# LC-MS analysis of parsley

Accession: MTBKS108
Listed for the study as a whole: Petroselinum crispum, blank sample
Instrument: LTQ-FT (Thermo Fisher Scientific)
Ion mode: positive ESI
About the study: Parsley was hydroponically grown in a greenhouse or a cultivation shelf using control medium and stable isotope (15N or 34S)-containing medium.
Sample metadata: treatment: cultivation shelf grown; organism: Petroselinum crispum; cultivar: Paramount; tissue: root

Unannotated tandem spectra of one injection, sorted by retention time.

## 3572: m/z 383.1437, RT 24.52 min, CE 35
203.117,12;217.134,6;221.071,12
227.150,4;245.138,9;263.085,63
347.156,15;348.221,5;365.254,100

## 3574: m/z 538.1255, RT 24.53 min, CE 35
231.031,6;306.055,11;307.072,5
317.086,5;334.069,100;335.090,41
409.091,83;410.097,35;520.250,10
521.349,8

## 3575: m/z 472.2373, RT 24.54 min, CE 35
174.039,7;174.971,9;245.120,11
264.164,68;265.137,100;266.157,39
288.710,12;293.819,49;294.915,15
296.184,23;311.814,84;325.106,25
327.239,7;340.660,22;341.774,15
344.290,7;401.218,7;403.334,11
411.051,6;427.003,7;462.299,6
468.014,18

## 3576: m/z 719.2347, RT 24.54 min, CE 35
433.877,12;439.162,30;482.501,51
495.479,38;500.246,45;521.054,20
527.302,74;540.452,41;573.525,40
587.210,13;615.970,42;633.295,62
683.452,45;701.435,100;702.180,39

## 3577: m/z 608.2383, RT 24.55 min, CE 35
261.197,9;316.983,22;446.220,100
461.205,8;472.235,10;475.114,13
476.186,4;479.060,7;545.327,5
562.138,5;580.689,12;589.848,4
590.551,17;591.553,13

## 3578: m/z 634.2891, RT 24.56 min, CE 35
241.130,16;258.271,26;258.901,30
294.772,100;324.896,32;326.280,7
350.303,7;370.833,18;426.154,76
442.331,10;456.900,69;478.330,9
502.351,25;503.308,6;504.476,6
505.262,21;518.530,11;536.371,15
560.221,10;588.070,16;615.565,34
616.413,48

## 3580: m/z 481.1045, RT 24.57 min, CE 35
352.129,100;463.212,8

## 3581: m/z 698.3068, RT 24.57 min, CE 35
213.155,14;272.897,35;342.348,25
419.131,8;432.321,29;467.225,7
476.134,100;498.307,27;505.109,6
506.125,15;536.043,10;537.906,9
564.419,21;566.336,81;583.688,15
607.422,12;608.399,57;630.736,37
632.017,32;680.186,6

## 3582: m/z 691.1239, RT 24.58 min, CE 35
266.886,13;293.249,32;395.055,30
443.288,27;485.474,32;514.673,28
515.354,50;517.393,19;529.012,30
555.185,62;557.095,14;558.083,84
559.503,27;576.338,24;578.582,100
580.662,12;583.631,34;598.431,70
645.082,22;654.237,14;673.298,23
674.434,30

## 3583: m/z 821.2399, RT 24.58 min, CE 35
416.182,25;440.367,11;459.469,31
481.525,22;525.877,36;578.433,71
584.374,19;690.906,26;732.530,84
777.411,28;787.602,100;792.361,40
805.343,26

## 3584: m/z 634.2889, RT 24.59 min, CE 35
228.919,10;244.153,6;258.296,27
258.980,37;264.050,9;279.123,6
294.937,100;325.025,25;370.843,22
411.112,6;426.243,16;457.208,12
470.394,6;472.062,8;485.544,7
502.667,13;503.391,9;505.330,12
536.370,8;588.196,9;589.577,10
615.955,42

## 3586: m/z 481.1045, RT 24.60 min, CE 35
352.087,100;463.156,7

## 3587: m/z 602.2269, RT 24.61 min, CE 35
186.091,22;288.812,20;291.097,21
363.900,26;365.200,21;393.982,16
395.181,24;396.218,45;407.287,21
417.389,32;425.931,25;430.945,100
431.716,27;443.527,16;452.156,30
504.261,26;519.925,64;538.404,18
543.953,33;556.306,19;558.275,42
584.463,64

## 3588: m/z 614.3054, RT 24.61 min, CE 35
234.182,48;351.112,19;352.665,44
368.122,23;444.896,42;466.942,15
480.310,14;481.450,27;482.361,13
485.218,100;500.562,22;501.518,11
504.904,20;511.279,18;543.056,12
551.344,11;553.122,37;568.084,12
571.297,11;582.308,50;596.523,82
604.656,12

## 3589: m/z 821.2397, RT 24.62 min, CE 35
403.846,63;689.716,100;690.461,77
696.122,30;778.086,44;799.635,55

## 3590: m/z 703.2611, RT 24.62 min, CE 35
361.281,38;363.104,100;379.044,14
394.916,18;488.294,6;558.330,27
560.323,12;572.038,30;598.728,82
667.460,12;685.304,33

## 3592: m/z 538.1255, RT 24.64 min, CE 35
231.104,6;306.138,13;317.139,6
333.996,100;409.143,72;520.267,12

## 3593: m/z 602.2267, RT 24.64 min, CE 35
230.854,22;313.214,21;339.204,16
343.044,12;394.104,12;396.008,40
425.890,61;431.161,13;432.231,48
439.441,18;440.161,13;452.113,22
470.249,13;473.402,12;500.944,12
510.991,14;528.230,15;541.428,16
555.814,13;580.503,28;583.514,100
584.285,39

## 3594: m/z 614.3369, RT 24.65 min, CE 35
260.975,39;340.369,27;341.100,21
351.772,20;353.217,28;363.195,21
371.167,30;389.235,22;394.984,55
444.264,24;467.386,50;475.198,24
485.287,55;492.289,29;498.411,32
528.097,20;534.191,26;539.015,19
567.902,22;573.683,24;578.320,35
596.200,100

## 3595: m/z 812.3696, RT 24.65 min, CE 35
505.099,35;661.555,32;701.018,35
785.172,100;795.634,46

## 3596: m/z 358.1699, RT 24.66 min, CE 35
115.037,7;150.089,6;194.133,4
208.881,5;227.043,4;240.915,5
269.230,4;293.181,5;294.358,6
294.981,44;295.916,100;312.894,13
323.149,5;341.791,75;350.000,4

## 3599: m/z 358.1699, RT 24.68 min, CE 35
115.018,7;208.875,14;258.112,5
258.814,38;294.349,26;295.057,100
340.134,25;340.894,36

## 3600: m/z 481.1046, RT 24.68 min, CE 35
352.166,35;353.158,69;354.145,100
464.210,7;465.196,9

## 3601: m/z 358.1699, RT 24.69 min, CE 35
114.974,4;208.851,6;209.830,7
259.791,29;271.228,6;294.224,8
294.930,28;295.959,100;314.253,4
340.422,35

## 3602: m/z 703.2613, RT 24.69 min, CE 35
357.124,25;363.157,100;383.039,17
454.339,54;463.133,48;480.301,52
517.222,25;527.202,42;533.165,23
545.337,30;553.250,17;563.686,98
572.125,85;583.080,56;610.939,63
649.624,42;651.353,28;657.226,39
660.411,33;667.287,52;673.854,42
684.499,66

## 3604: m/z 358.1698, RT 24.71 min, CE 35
114.963,8;208.864,11;258.721,40
294.241,21;294.968,100;339.412,4
340.737,63

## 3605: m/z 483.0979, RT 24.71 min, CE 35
352.153,42;353.136,99;354.147,100
464.212,10;465.290,8

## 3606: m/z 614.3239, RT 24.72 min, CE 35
244.185,20;256.181,22;319.096,21
321.238,33;321.948,17;392.062,15
440.461,20;443.781,36;452.254,25
483.584,16;484.838,29;485.468,29
487.118,59;498.323,42;516.394,13
519.779,16;522.634,43;546.915,55
560.016,25;568.258,81;578.517,28
596.193,100

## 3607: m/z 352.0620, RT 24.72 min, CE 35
153.025,5;153.923,19;171.135,13
181.096,57;184.048,18;199.057,56
231.134,26;251.088,6;289.152,15
306.055,17;307.080,6;316.109,11
317.093,23;324.113,16;334.089,81
335.024,100

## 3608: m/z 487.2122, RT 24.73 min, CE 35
147.104,29;288.718,33;329.041,46
340.162,33;353.111,22;355.311,95
356.110,89;357.870,18;363.239,35
371.141,46;389.124,40;396.868,33
413.229,50;431.182,30;437.212,51
441.028,87;443.311,100;451.434,29
458.967,30;465.397,64;468.724,24
470.472,77
